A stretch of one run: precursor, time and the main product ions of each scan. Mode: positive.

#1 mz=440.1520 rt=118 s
|Mass|Height|
|:---|:---|
|136.0747|7|
|139.0332|10|
|142.9814|7|
|168.0571|8|
|174.0365|13|
|217.0743|7|
|220.0571|8|
|230.0587|8|
|232.0768|10|
|239.0750|8|
|240.0677|8|
|256.0689|9|
|299.0878|10|
|301.0835|15|
|302.0958|14|
|327.0767|12|
|348.0525|8|
|359.1294|7|
|366.9242|7|
|396.0627|7|
|397.2233|8|
|440.1533|100|

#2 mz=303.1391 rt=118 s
|Mass|Height|
|:---|:---|
|111.0394|11|
|127.0309|14|
|161.0096|6|
|163.1096|9|
|166.0966|6|
|171.0146|6|
|171.0510|8|
|183.0336|9|
|185.1607|12|
|191.0278|6|
|229.0896|5|
|239.0871|12|
|247.1077|8|
|249.0715|8|
|254.0422|8|
|263.0760|11|
|281.0605|8|
|282.0510|6|
|285.1147|13|
|297.9621|9|
|301.1879|7|
|303.1410|100|

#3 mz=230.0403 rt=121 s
|Mass|Height|
|:---|:---|
|97.0615|4|
|113.9582|3|
|155.0685|2|
|162.0558|3|
|167.0673|4|
|179.0493|2|
|199.0272|5|
|202.8968|6|
|214.8796|5|
|217.1246|4|
|227.9945|3|
|230.0405|100|

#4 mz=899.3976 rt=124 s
|Mass|Height|
|:---|:---|
|85.0271|23|
|113.0542|15|
|114.0688|11|
|143.0673|71|
|185.0785|21|
|196.0281|10|
|203.0881|52|
|208.0397|11|
|221.0809|10|
|221.1017|50|
|279.1382|100|
|280.1436|17|
|389.0722|9|
|398.3050|10|
|441.1919|22|
|462.6631|9|
|499.2268|9|
|564.4442|9|
|684.5939|9|
|711.2474|10|
|757.7934|12|
|896.4116|9|

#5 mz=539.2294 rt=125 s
|Mass|Height|
|:---|:---|
|97.0259|6|
|112.9866|5|
|131.0887|5|
|140.0633|4|
|143.0707|4|
|162.0531|5|
|164.0051|5|
|319.1210|5|
|328.6863|6|
|337.9833|5|
|348.0795|5|
|355.9929|5|
|448.9198|5|
|455.4513|6|
|468.1191|6|
|468.4926|6|
|475.0664|6|
|514.9795|5|
|520.2357|4|
|536.3395|5|
|536.4234|6|
|539.2352|100|

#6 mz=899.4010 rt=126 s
|Mass|Height|
|:---|:---|
|85.0275|11|
|111.0452|11|
|113.0579|24|
|140.0815|10|
|143.0662|100|
|144.0716|11|
|155.0688|46|
|163.0597|12|
|165.0760|14|
|173.0827|10|
|185.0803|36|
|203.0908|65|
|221.0977|37|
|222.1015|15|
|241.1255|10|
|279.1447|66|
|383.1570|22|
|499.2396|14|
|559.1697|15|
|697.1042|10|
|725.8118|11|
|873.6542|10|

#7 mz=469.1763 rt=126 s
|Mass|Height|
|:---|:---|
|97.0262|7|
|133.0774|7|
|155.0696|6|
|179.0188|6|
|189.0612|8|
|240.0710|12|
|242.9907|7|
|255.1515|7|
|278.1003|7|
|278.1244|7|
|278.9018|9|
|293.1341|11|
|293.3649|7|
|330.1177|6|
|358.2748|6|
|360.2654|7|
|379.1454|7|
|404.7736|7|
|461.1121|6|
|466.2339|6|
|467.2597|7|
|469.1756|100|

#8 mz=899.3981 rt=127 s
|Mass|Height|
|:---|:---|
|87.0412|7|
|97.0266|13|
|143.0674|100|
|144.0691|9|
|155.0658|12|
|185.0786|41|
|186.0871|7|
|202.0205|7|
|203.0897|52|
|221.1016|43|
|243.1197|7|
|279.1396|77|
|280.1437|22|
|281.1434|14|
|383.1514|15|
|428.1292|8|
|441.2035|16|
|442.2054|13|
|482.2609|7|
|499.2321|11|
|652.5033|8|
|673.1848|7|

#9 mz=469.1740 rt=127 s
|Mass|Height|
|:---|:---|
|134.9956|8|
|143.0697|9|
|149.0148|12|
|178.0874|9|
|217.0847|8|
|229.0539|9|
|244.2399|8|
|245.0628|11|
|323.1142|18|
|330.1063|26|
|359.1158|8|
|359.1353|9|
|413.3262|8|
|436.7908|8|
|451.1442|9|
|454.1468|9|
|461.1747|8|
|466.0892|8|
|466.1505|12|
|467.1382|19|
|467.2042|16|
|469.1748|100|

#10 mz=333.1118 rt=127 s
|Mass|Height|
|:---|:---|
|120.0783|4|
|149.0586|3|
|153.0734|4|
|156.0795|4|
|173.0856|4|
|187.0284|3|
|209.0653|7|
|221.0711|3|
|227.9440|3|
|228.0618|3|
|231.0861|9|
|241.0757|4|
|251.0805|4|
|254.1563|6|
|274.9968|4|
|275.0975|4|
|278.1145|3|
|293.7690|5|
|302.6756|7|
|319.2867|4|
|331.1871|5|
|333.1116|100|

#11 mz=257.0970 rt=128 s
|Mass|Height|
|:---|:---|
|94.0388|4|
|112.0824|6|
|162.0566|4|
|175.0384|7|
|180.9813|7|
|190.9969|6|
|193.0849|5|
|202.9656|7|
|239.1460|15|
|245.9579|4|
|250.8832|4|
|253.0607|5|
|255.1026|4|
|257.0977|100|

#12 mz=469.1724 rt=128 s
|Mass|Height|
|:---|:---|
|81.0243|7|
|168.0524|7|
|176.0736|7|
|193.0387|8|
|195.9520|7|
|269.1014|12|
|271.9941|7|
|275.0941|6|
|301.0899|7|
|321.1173|9|
|321.9360|7|
|330.1075|15|
|338.0920|6|
|359.1269|18|
|361.0800|9|
|364.7935|7|
|404.7823|7|
|407.0604|7|
|460.1654|6|
|466.1413|14|
|467.1410|17|
|469.1768|100|

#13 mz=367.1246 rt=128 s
|Mass|Height|
|:---|:---|
|116.0649|3|
|128.9598|2|
|142.9979|3|
|146.9700|3|
|171.0014|2|
|189.0449|2|
|207.0542|5|
|233.0659|3|
|251.0824|16|
|269.0888|2|
|277.0923|13|
|317.0898|2|
|321.1205|100|
|322.1216|8|
|323.9934|2|
|339.2039|2|
|348.2195|2|
|351.0847|2|
|358.1120|3|
|365.1384|4|
|365.1738|2|
|367.1223|6|

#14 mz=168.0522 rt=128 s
|Mass|Height|
|:---|:---|
|84.9571|24|
|85.9618|8|
|100.9869|14|
|104.0319|12|
|115.9714|6|
|116.9625|7|
|117.0375|6|
|122.0373|8|
|124.9884|5|
|125.0795|7|
|126.0405|15|
|127.0333|4|
|134.9700|4|
|136.9172|7|
|139.0532|6|
|139.0928|4|
|145.0557|8|
|146.0397|8|
|148.0577|10|
|168.0523|100|

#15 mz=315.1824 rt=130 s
|Mass|Height|
|:---|:---|
|87.0413|7|
|89.0575|16|
|90.0614|4|
|103.0365|41|
|103.0723|2|
|119.0687|2|
|131.0674|7|
|133.0834|19|
|147.0629|6|
|163.0954|5|
|165.1070|3|
|175.0937|9|
|177.1089|9|
|191.0884|8|
|195.1219|3|
|221.1345|2|
|251.1472|17|
|269.1574|5|
|279.1378|12|
|297.1536|100|
|298.1553|4|
|299.1629|3|

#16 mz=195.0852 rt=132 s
|Mass|Height|
|:---|:---|
|89.0547|6|
|97.9904|5|
|133.0530|5|
|133.0868|6|
|138.0677|13|
|145.9767|4|
|173.9773|8|
|179.0661|7|
|179.1043|5|
|195.0860|100|

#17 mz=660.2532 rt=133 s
|Mass|Height|
|:---|:---|
|103.9443|9|
|179.0475|8|
|217.0338|8|
|262.7373|9|
|292.1228|8|
|301.0848|9|
|301.9881|11|
|321.1097|12|
|332.2898|12|
|410.1293|15|
|428.1267|8|
|431.1600|9|
|431.6557|11|
|440.1540|8|
|465.8125|16|
|497.1655|9|
|534.1069|9|
|570.7164|16|
|583.7686|11|
|602.1595|10|
|652.4992|8|
|660.2533|100|

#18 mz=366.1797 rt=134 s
|Mass|Height|
|:---|:---|
|105.0345|10|
|109.0956|7|
|121.0767|8|
|126.0535|12|
|156.0725|11|
|157.0973|8|
|202.0882|9|
|204.1065|10|
|205.1314|7|
|261.0959|9|
|286.1070|9|
|310.1196|10|
|321.1307|9|
|323.8814|9|
|329.1612|7|
|340.8751|11|
|344.0678|12|
|347.1694|100|
|348.1705|12|
|350.1891|7|
|359.2439|9|
|366.1826|63|

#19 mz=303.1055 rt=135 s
|Mass|Height|
|:---|:---|
|81.0323|9|
|86.0832|12|
|124.0429|11|
|127.0423|7|
|148.0866|12|
|175.1155|8|
|195.0908|9|
|199.0859|7|
|199.1410|9|
|201.0070|11|
|209.0748|7|
|213.0999|6|
|221.0596|7|
|231.0811|24|
|239.0230|10|
|240.0515|9|
|251.1582|11|
|259.1079|8|
|283.0607|9|
|291.0588|8|
|301.1173|7|
|303.1057|100|

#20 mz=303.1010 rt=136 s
|Mass|Height|
|:---|:---|
|105.0334|9|
|118.0830|8|
|119.0871|9|
|123.0435|10|
|129.1014|9|
|155.9694|9|
|157.1317|10|
|159.1060|9|
|169.0921|9|
|173.0946|7|
|179.1126|9|
|179.9648|9|
|231.0845|39|
|232.0870|15|
|233.0767|8|
|249.1520|7|
|252.0283|10|
|259.0810|8|
|275.0554|8|
|299.1742|11|
|301.1216|9|
|303.1022|100|

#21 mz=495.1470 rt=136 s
|Mass|Height|
|:---|:---|
|81.0273|6|
|169.0822|5|
|219.0169|6|
|234.1171|6|
|269.0954|7|
|271.0490|7|
|286.1643|6|
|288.1367|6|
|291.0161|5|
|297.9963|7|
|313.0633|6|
|375.1957|13|
|389.0970|6|
|408.9470|7|
|419.4867|5|
|451.4481|6|
|454.1726|6|
|488.5628|6|
|493.1397|8|
|493.1930|7|
|493.2500|8|
|495.1476|100|

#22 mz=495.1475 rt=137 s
|Mass|Height|
|:---|:---|
|147.0608|6|
|189.0608|5|
|195.0625|5|
|237.1579|7|
|269.0945|11|
|305.1920|5|
|331.1717|5|
|337.0800|5|
|341.2304|6|
|345.9557|5|
|348.1139|5|
|371.3837|9|
|375.1965|7|
|380.9748|5|
|415.2125|5|
|416.8565|5|
|426.2140|5|
|461.1263|7|
|493.1192|10|
|493.1745|12|
|493.2277|11|
|495.1491|100|

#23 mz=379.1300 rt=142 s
|Mass|Height|
|:---|:---|
|90.9633|3|
|177.0467|4|
|180.0949|2|
|195.0481|2|
|203.0552|2|
|205.0332|2|
|209.2443|3|
|221.0646|3|
|233.0676|5|
|277.0938|6|
|295.1041|3|
|307.1190|3|
|319.1337|13|
|320.1401|4|
|321.1525|2|
|337.0475|3|
|338.9676|3|
|361.8198|3|
|364.9203|3|
|377.1409|100|
|377.1985|3|
|379.1312|48|

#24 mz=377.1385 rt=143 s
|Mass|Height|
|:---|:---|
|103.0344|1|
|147.0886|2|
|175.1065|2|
|180.9937|2|
|183.0791|2|
|192.9875|1|
|221.1197|2|
|250.1030|2|
|251.0800|1|
|261.1252|2|
|277.0957|3|
|291.1065|1|
|295.1039|2|
|303.0503|1|
|306.0677|1|
|319.1322|14|
|322.0685|1|
|323.2006|1|
|328.8832|1|
|355.0537|2|
|375.1653|1|
|377.1397|100|

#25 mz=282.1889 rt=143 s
|Mass|Height|
|:---|:---|
|81.0581|5|
|89.0566|37|
|132.0810|4|
|133.0829|39|
|134.0848|6|
|146.0980|4|
|177.1111|47|
|195.1138|6|
|211.0263|5|
|213.8761|4|
|218.0433|4|
|218.0925|5|
|223.1622|4|
|225.1915|9|
|239.1483|5|
|244.0814|6|
|246.0996|4|
|247.2374|5|
|263.1473|4|
|265.1578|15|
|265.2549|4|
|282.1870|100|

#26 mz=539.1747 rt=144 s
|Mass|Height|
|:---|:---|
|133.0630|7|
|136.0688|8|
|156.0857|7|
|177.1095|10|
|211.0027|7|
|229.0802|8|
|239.0863|8|
|251.1237|11|
|278.1463|6|
|370.1967|6|
|375.0510|7|
|419.2221|15|
|420.2386|6|
|429.2336|6|
|437.2246|9|
|450.4662|7|
|526.2526|8|
|536.1648|7|
|536.5788|7|
|537.1610|11|
|537.2483|7|
|539.1711|100|

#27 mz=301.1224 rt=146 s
|Mass|Height|
|:---|:---|
|121.0590|4|
|123.9627|5|
|129.1023|5|
|137.0702|6|
|145.1051|4|
|147.0768|4|
|154.0521|6|
|157.1311|7|
|181.1042|6|
|193.0747|4|
|198.0478|6|
|204.9325|5|
|206.9984|5|
|217.9570|4|
|219.1368|10|
|237.1366|8|
|252.1190|4|
|256.1182|4|
|265.1474|4|
|272.0828|7|
|299.1123|10|
|301.1253|100|

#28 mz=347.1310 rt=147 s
|Mass|Height|
|:---|:---|
|91.0527|8|
|149.0088|9|
|160.0441|11|
|164.1091|10|
|184.0891|8|
|185.1072|8|
|208.0691|8|
|210.0482|8|
|213.0983|7|
|238.8260|12|
|251.1320|8|
|257.1041|13|
|262.9943|7|
|274.9770|8|
|317.0609|7|
|322.0159|7|
|327.2255|7|
|328.1552|8|
|328.9210|7|
|331.1299|7|
|345.1245|11|
|347.1282|100|

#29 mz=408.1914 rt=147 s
|Mass|Height|
|:---|:---|
|118.0603|3|
|119.9885|4|
|124.0540|3|
|147.0633|3|
|147.8573|3|
|195.1189|3|
|204.1001|4|
|205.0850|4|
|212.9430|3|
|291.0260|3|
|321.9282|3|
|326.9799|3|
|331.0549|4|
|335.0711|6|
|339.2216|3|
|349.1964|3|
|363.1609|11|
|364.1706|4|
|365.1457|3|
|388.1486|3|
|406.1946|4|
|408.1910|100|

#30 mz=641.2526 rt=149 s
|Mass|Height|
|:---|:---|
|89.0579|11|
|133.0843|22|
|134.0878|2|
|156.0077|8|
|158.0061|2|
|177.1098|6|
|178.1142|3|
|213.7749|1|
|221.1368|7|
|239.1519|1|
|261.0448|1|
|265.1644|2|
|271.0295|12|
|272.0406|2|
|283.1723|2|
|289.7740|1|
|327.1996|2|
|353.2232|2|
|371.2263|100|
|372.2308|18|
|373.2261|2|
|375.1357|1|

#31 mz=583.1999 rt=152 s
|Mass|Height|
|:---|:---|
|83.0846|8|
|139.0357|15|
|175.0604|7|
|198.9856|7|
|207.0597|8|
|287.0488|9|
|301.3504|9|
|302.7278|9|
|325.1095|9|
|343.0904|11|
|345.1137|7|
|415.6603|7|
|463.2465|28|
|479.2817|7|
|482.2733|11|
|483.2610|12|
|518.0204|8|
|562.1691|7|
|567.2704|8|
|581.2460|11|
|581.2894|13|
|583.2017|100|

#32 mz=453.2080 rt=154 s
|Mass|Height|
|:---|:---|
|157.0487|1|
|161.0675|1|
|307.1195|1|
|319.1320|1|
|349.1799|2|
|372.0710|1|
|404.1513|1|
|407.1804|3|
|449.2201|1|
|450.7545|1|
|451.1369|2|
|451.2138|100|
|453.2099|60|

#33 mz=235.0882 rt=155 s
|Mass|Height|
|:---|:---|
|103.0446|9|
|119.0478|12|
|123.0409|8|
|128.9957|8|
|133.1020|8|
|134.0312|16|
|134.9655|7|
|138.0309|8|
|139.0518|14|
|147.0370|29|
|160.0441|14|
|161.0667|7|
|179.0007|14|
|183.0753|11|
|184.9491|8|
|190.0105|8|
|204.0677|9|
|205.0117|40|
|207.0475|13|
|212.0870|15|
|233.0394|12|
|235.0893|100|

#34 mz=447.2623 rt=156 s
|Mass|Height|
|:---|:---|
|87.0418|3|
|89.0574|28|
|103.0368|49|
|103.0737|3|
|131.0671|6|
|133.0836|37|
|147.0616|6|
|175.0936|4|
|177.1100|11|
|191.0889|11|
|221.1338|4|
|235.1142|7|
|265.1620|4|
|279.1447|4|
|367.1964|3|
|383.2267|3|
|393.2076|17|
|411.2234|5|
|429.2322|100|
|430.2376|26|
|431.2374|4|
|447.2630|8|

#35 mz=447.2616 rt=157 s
|Mass|Height|
|:---|:---|
|87.0414|8|
|89.0572|24|
|103.0366|39|
|131.0679|9|
|133.0837|32|
|147.0626|6|
|163.0938|4|
|177.1111|12|
|191.0899|5|
|221.1359|4|
|235.1148|7|
|251.1474|4|
|265.1581|3|
|279.1411|3|
|323.1670|3|
|383.2284|4|
|393.2079|11|
|411.2318|3|
|429.2314|100|
|430.2343|21|
|431.2378|3|
|447.2627|11|

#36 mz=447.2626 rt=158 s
|Mass|Height|
|:---|:---|
|87.0422|5|
|89.0583|12|
|103.0364|33|
|119.0676|2|
|133.0833|29|
|134.0874|2|
|147.0619|8|
|175.0957|3|
|177.1096|13|
|191.0881|10|
|207.1235|2|
|221.1353|3|
|235.1154|8|
|323.1691|2|
|341.1832|4|
|383.2292|4|
|393.2065|10|
|411.2251|4|
|429.2325|100|
|430.2365|18|
|431.2340|4|
|447.2636|8|

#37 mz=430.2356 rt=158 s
|Mass|Height|
|:---|:---|
|87.0418|4|
|89.0577|42|
|90.0616|2|
|103.0367|15|
|131.0670|3|
|133.0839|53|
|134.0877|2|
|147.0621|3|
|175.0934|6|
|177.1102|23|
|191.0896|3|
|207.1221|2|
|221.1374|6|
|222.1379|2|
|235.1178|3|
|265.1637|3|
|283.1700|2|
|327.2008|2|
|371.2249|5|
|415.2527|100|
|416.2589|12|
|430.2372|3|

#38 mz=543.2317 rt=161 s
|Mass|Height|
|:---|:---|
|189.0423|5|
|193.1182|4|
|207.0524|10|
|233.0680|5|
|249.1148|3|
|251.0783|13|
|259.0803|4|
|277.0939|12|
|295.1117|4|
|303.1066|6|
|321.1163|5|
|348.1416|3|
|364.0112|3|
|365.1503|3|
|404.1136|4|
|453.1983|4|
|481.2654|7|
|497.2272|100|
|498.2316|17|
|499.2162|5|
|523.2715|6|
|541.2812|37|

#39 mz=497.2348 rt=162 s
|Mass|Height|
|:---|:---|
|437.2309|3|
|495.2413|100|
|497.2356|44|

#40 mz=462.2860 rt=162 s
|Mass|Height|
|:---|:---|
|87.0415|6|
|89.0575|92|
|90.0605|9|
|107.0686|3|
|131.0673|3|
|133.0837|100|
|134.0869|17|
|175.0945|3|
|177.1102|54|
|178.1135|10|
|221.1354|11|
|222.1409|2|
|265.1634|5|
|283.1727|3|
|309.1892|2|
|327.2000|2|
|328.2052|2|
|371.2268|5|
|415.2533|4|
|416.2568|3|
|459.2796|47|
|460.2827|38|

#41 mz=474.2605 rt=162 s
|Mass|Height|
|:---|:---|
|87.0423|2|
|89.0574|33|
|103.0368|1|
|131.0684|1|
|133.0837|37|
|134.0876|1|
|175.0943|1|
|177.1098|19|
|178.1119|1|
|221.1357|7|
|239.1480|1|
|265.1628|3|
|283.1729|1|
|309.1871|2|
|327.1997|1|
|353.2157|1|
|371.2260|2|
|415.2529|4|
|459.2790|100|
|460.2816|14|

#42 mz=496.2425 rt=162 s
|Mass|Height|
|:---|:---|
|437.2346|29|
|438.2379|7|
|496.2438|100|

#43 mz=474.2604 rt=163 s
|Mass|Height|
|:---|:---|
|87.0417|2|
|89.0574|33|
|103.0367|4|
|107.0668|1|
|131.0674|2|
|133.0838|38|
|134.0871|2|
|147.0615|1|
|175.0940|1|
|177.1098|17|
|178.1120|1|
|221.1362|7|
|239.1484|1|
|265.1624|3|
|283.1721|2|
|309.1874|2|
|327.2024|1|
|353.2141|2|
|371.2281|3|
|415.2528|3|
|459.2786|100|
|460.2832|15|

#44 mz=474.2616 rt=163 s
|Mass|Height|
|:---|:---|
|87.0415|4|
|89.0576|36|
|90.0610|1|
|103.0369|9|
|131.0681|3|
|133.0837|42|
|134.0891|2|
|147.0619|2|
|175.0948|1|
|177.1104|20|
|178.1113|2|
|191.0875|2|
|221.1354|6|
|265.1620|3|
|283.1748|1|
|309.1897|2|
|327.1992|2|
|353.2153|2|
|371.2243|4|
|415.2526|3|
|459.2784|100|
|460.2816|14|

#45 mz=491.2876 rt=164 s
|Mass|Height|
|:---|:---|
|87.0411|4|
|89.0575|24|
|103.0372|27|
|131.0682|6|
|133.0835|25|
|147.0610|5|
|163.0980|3|
|175.0921|3|
|177.1107|13|
|191.0882|11|
|221.1359|7|
|235.1138|4|
|265.1596|3|
|279.1490|3|
|323.1678|3|
|427.2557|2|
|437.2354|18|
|455.2561|4|
|473.2590|100|
|474.2610|22|
|475.2689|7|
|491.2896|19|

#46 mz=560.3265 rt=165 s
|Mass|Height|
|:---|:---|
|89.0580|14|
|99.0411|13|
|107.0764|7|
|111.0421|13|
|131.0670|11|
|133.0837|43|
|155.0681|7|
|177.1081|12|
|221.1346|16|
|241.1376|7|
|247.0546|7|
|305.0553|7|
|305.1599|11|
|349.1853|10|
|353.2035|10|
|437.2432|9|
|479.2643|7|
|543.2119|10|
|543.2998|88|
|544.3047|52|
|545.3053|20|
|560.3315|100|

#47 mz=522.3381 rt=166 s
|Mass|Height|
|:---|:---|
|87.0422|3|
|89.0575|39|
|131.0670|2|
|133.0837|43|
|134.0874|3|
|175.0946|2|
|177.1101|21|
|178.1148|2|
|221.1364|5|
|265.1635|4|
|309.1896|3|
|327.1995|2|
|353.2150|2|
|371.2275|2|
|397.2401|2|
|415.2521|2|
|459.2798|3|
|503.3055|100|
|504.3088|22|
|505.3114|5|
|520.3323|99|
|522.3371|5|

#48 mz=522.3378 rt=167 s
|Mass|Height|
|:---|:---|
|87.0415|3|
|89.0574|42|
|90.0615|2|
|131.0679|2|
|133.0836|41|
|134.0869|3|
|175.0938|2|
|177.1104|20|
|178.1127|1|
|221.1365|6|
|265.1628|3|
|271.1285|2|
|309.1873|3|
|353.2157|2|
|371.2246|1|
|415.2523|2|
|459.2792|3|
|503.3057|100|
|504.3089|19|
|505.3120|4|
|520.3318|89|
|522.3365|5|

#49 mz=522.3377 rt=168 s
|Mass|Height|
|:---|:---|
|87.0420|2|
|89.0574|38|
|90.0608|1|
|131.0672|2|
|133.0837|41|
|134.0870|2|
|175.0951|1|
|177.1098|22|
|178.1136|2|
|221.1363|7|
|265.1619|4|
|283.1724|2|
|309.1908|3|
|353.2152|2|
|371.2274|2|
|415.2502|2|
|459.2806|3|
|503.3050|100|
|504.3083|22|
|505.3098|5|
|520.3320|94|
|522.3387|5|

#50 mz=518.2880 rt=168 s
|Mass|Height|
|:---|:---|
|87.0414|3|
|89.0575|33|
|103.0368|4|
|131.0681|2|
|133.0837|33|
|134.0861|2|
|175.0944|1|
|177.1097|21|
|191.0887|1|
|221.1361|5|
|239.1468|1|
|265.1641|3|
|283.1741|1|
|309.1913|1|
|327.2012|2|
|353.2144|2|
|371.2272|1|
|397.2396|1|
|415.2503|2|
|459.2781|2|
|503.3052|100|
|504.3079|15|

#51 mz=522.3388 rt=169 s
|Mass|Height|
|:---|:---|
|87.0421|2|
|89.0576|45|
|90.0618|2|
|131.0686|3|
|133.0841|48|
|134.0866|3|
|175.0939|1|
|177.1099|23|
|178.1101|2|
|221.1363|8|
|239.1482|1|
|265.1606|4|
|283.1718|2|
|309.1909|2|
|353.2166|2|
|415.2525|3|
|459.2814|3|
|503.3056|100|
|504.3098|25|
|505.3137|6|
|520.3320|98|
|522.3369|5|

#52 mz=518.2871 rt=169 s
|Mass|Height|
|:---|:---|
|87.0420|5|
|89.0574|46|
|90.0613|3|
|103.0376|12|
|131.0685|2|
|133.0840|41|
|134.0858|2|
|147.0624|2|
|175.0941|3|
|177.1101|22|
|178.1145|2|
|221.1365|9|
|235.1175|3|
|265.1618|3|
|309.1891|3|
|327.2010|3|
|353.2162|2|
|397.2456|2|
|415.2524|2|
|459.2810|3|
|503.3042|100|
|504.3075|15|

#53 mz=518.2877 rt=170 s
|Mass|Height|
|:---|:---|
|87.0421|8|
|89.0573|38|
|103.0368|17|
|131.0665|3|
|133.0835|43|
|134.0869|2|
|147.0638|2|
|177.1110|27|
|191.0888|6|
|219.1213|2|
|221.1376|6|
|235.1165|2|
|265.1633|3|
|309.1896|3|
|353.2191|3|
|397.2405|2|
|415.2474|4|
|459.2768|3|
|471.2737|3|
|503.3053|100|
|504.3088|18|
|518.2899|3|

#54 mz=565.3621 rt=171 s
|Mass|Height|
|:---|:---|
|87.0416|2|
|89.0575|33|
|90.0606|1|
|131.0685|2|
|133.0838|37|
|134.0873|3|
|175.0936|2|
|177.1097|20|
|178.1133|2|
|221.1367|6|
|265.1620|4|
|283.1722|2|
|309.1882|3|
|353.2156|3|
|371.2253|1|
|415.2532|1|
|459.2776|1|
|503.3054|2|
|547.3322|100|
|548.3349|27|
|549.3369|6|
|565.3624|43|

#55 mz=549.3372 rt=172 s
|Mass|Height|
|:---|:---|
|87.0415|5|
|89.0574|76|
|107.0693|2|
|131.0679|5|
|133.0834|87|
|134.0873|6|
|175.0941|4|
|177.1095|50|
|178.1137|4|
|221.1359|16|
|265.1617|10|
|283.1744|3|
|309.1883|6|
|327.2004|4|
|353.2156|5|
|371.2254|3|
|397.2413|3|
|415.2522|3|
|459.2765|5|
|503.3032|7|
|547.3320|100|
|549.3370|7|

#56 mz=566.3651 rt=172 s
|Mass|Height|
|:---|:---|
|87.0419|2|
|89.0574|22|
|90.0606|1|
|131.0679|2|
|133.0836|24|
|134.0872|2|
|175.0946|1|
|177.1097|13|
|221.1364|4|
|265.1633|3|
|309.1877|2|
|353.2155|1|
|397.2427|1|
|459.2784|1|
|503.3040|2|
|547.3320|62|
|548.3348|15|
|549.3372|4|
|564.3585|100|
|566.3649|6|

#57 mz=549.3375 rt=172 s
|Mass|Height|
|:---|:---|
|87.0419|8|
|89.0574|74|
|90.0605|3|
|131.0685|5|
|133.0836|91|
|134.0870|6|
|175.0951|5|
|177.1102|56|
|178.1131|5|
|221.1358|18|
|265.1621|8|
|283.1727|4|
|309.1907|6|
|327.1990|4|
|353.2147|4|
|371.2256|3|
|397.2442|2|
|415.2541|2|
|459.2819|4|
|503.3055|5|
|547.3320|100|
|549.3378|6|

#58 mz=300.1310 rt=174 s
|Mass|Height|
|:---|:---|
|125.0184|6|
|132.1004|6|
|138.0325|6|
|145.0228|6|
|146.0395|10|
|147.0365|17|
|155.0436|6|
|165.0742|8|
|174.0673|10|
|181.0598|7|
|193.0562|6|
|205.0918|7|
|209.0531|6|
|218.0998|5|
|233.0670|12|
|247.0818|5|
|249.1178|17|
|251.0754|8|
|253.1068|7|
|295.0227|7|
|298.2076|6|
|300.1330|100|

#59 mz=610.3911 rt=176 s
|Mass|Height|
|:---|:---|
|87.0416|3|
|89.0576|25|
|133.0838|24|
|134.0876|2|
|175.0959|1|
|177.1101|10|
|178.1124|1|
|221.1358|3|
|265.1629|2|
|309.1876|1|
|353.2141|1|
|591.3584|43|
|592.3616|11|
|593.3651|2|
|608.3857|100|
|610.3899|7|

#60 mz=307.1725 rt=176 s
|Mass|Height|
|:---|:---|
|81.0741|12|
|87.0441|9|
|89.0570|100|
|107.0842|15|
|133.0834|57|
|134.0872|14|
|144.0752|60|
|153.0800|10|
|162.0562|9|
|164.9998|14|
|166.0888|23|
|177.1097|17|
|178.1094|9|
|188.1011|30|
|194.0417|12|
|210.1099|11|
|220.1088|10|
|242.1209|11|
|254.1376|12|
|283.1657|32|
|300.0243|9|
|305.1603|19|

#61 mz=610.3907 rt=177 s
|Mass|Height|
|:---|:---|
|87.0422|2|
|89.0574|23|
|90.0606|1|
|131.0680|2|
|133.0837|26|
|134.0882|1|
|175.0939|1|
|177.1101|11|
|221.1355|3|
|265.1622|2|
|309.1869|1|
|353.2163|1|
|547.3300|1|
|591.3583|47|
|592.3613|11|
|593.3610|3|
|608.3850|100|
|610.3920|6|

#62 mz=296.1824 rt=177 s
|Mass|Height|
|:---|:---|
|80.0524|22|
|87.0412|9|
|89.0574|92|
|90.0599|7|
|102.0657|34|
|111.0702|4|
|121.0269|3|
|124.0795|17|
|131.0710|2|
|133.0835|100|
|134.0864|10|
|142.0917|3|
|146.0901|8|
|155.0975|25|
|161.0762|2|
|177.0670|2|
|177.1104|47|
|178.1109|4|
|199.1361|2|
|206.9344|2|
|221.1379|7|
|252.1522|2|

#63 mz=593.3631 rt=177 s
|Mass|Height|
|:---|:---|
|87.0414|5|
|89.0574|46|
|90.0606|3|
|131.0677|4|
|133.0837|61|
|134.0876|4|
|175.0936|3|
|177.1102|38|
|178.1130|3|
|221.1370|14|
|265.1636|9|
|283.1738|3|
|309.1887|5|
|327.1987|3|
|353.2141|5|
|371.2263|2|
|397.2429|4|
|441.2649|2|
|503.3094|2|
|547.3311|4|
|591.3582|100|
|593.3643|6|

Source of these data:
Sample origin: Homo sapiens
Mass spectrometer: maXis
Preparation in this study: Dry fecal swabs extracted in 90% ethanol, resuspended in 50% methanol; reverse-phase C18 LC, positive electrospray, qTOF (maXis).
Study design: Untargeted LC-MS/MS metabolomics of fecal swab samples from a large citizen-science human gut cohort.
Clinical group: unhealthy (not otherwise specified)
Extract: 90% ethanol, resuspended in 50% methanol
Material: feces
Data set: AmericanGut3K dataset
